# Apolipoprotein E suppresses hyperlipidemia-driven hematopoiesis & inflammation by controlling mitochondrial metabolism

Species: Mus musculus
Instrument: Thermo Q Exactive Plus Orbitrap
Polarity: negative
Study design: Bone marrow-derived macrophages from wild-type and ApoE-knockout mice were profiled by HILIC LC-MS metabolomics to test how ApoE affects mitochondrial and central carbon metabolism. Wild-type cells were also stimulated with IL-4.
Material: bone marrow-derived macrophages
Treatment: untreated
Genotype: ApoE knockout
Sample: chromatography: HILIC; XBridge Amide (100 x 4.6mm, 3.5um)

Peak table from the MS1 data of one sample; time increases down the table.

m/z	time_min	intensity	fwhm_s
138.876	5.49	1.2e5	45
268.740	5.49	1.1e5	28
176.905	5.49	9.8e4	39
257.734	5.49	9.0e4	24
239.090	5.49	8.5e4	43
207.103	5.49	6.8e4	45
226.761	5.49	6.5e4	29
60.020	5.49	6.4e4	22
269.981	5.49	5.1e4	10
266.988	5.49	4.3e4	16
162.920	5.49	4.0e4	33
270.738	5.49	3.7e4	22
415.157	5.49	3.5e4	33
245.176	5.51	1.8e5	67
266.741	5.51	1.0e5	34
175.077	5.51	4.4e4	10
264.743	5.51	4.4e4	26
154.037	5.51	3.9e4	22
213.826	5.51	3.3e4	16
119.000	5.51	3.1e4	12
199.098	5.54	8.5e5	54
141.011	5.54	1.3e5	40
145.045	5.54	1.2e5	24
307.113	5.54	1.1e5	31
121.025	5.54	1.1e5	35
225.113	5.54	9.5e4	59
62.021	5.54	9.2e4	180
363.068	5.54	8.1e4	43
554.348	5.54	7.9e4	9
268.986	5.54	5.2e4	19
152.852	5.54	4.8e4	24
140.972	5.54	4.6e4	65
314.991	5.54	4.4e4	29
160.922	5.54	4.0e4	29
330.862	5.54	3.9e4	21
228.161	5.57	1.1e5	26
194.013	5.57	9.4e4	52
137.028	5.57	7.3e4	59
191.108	5.57	6.5e4	130
301.202	5.57	6.3e4	72
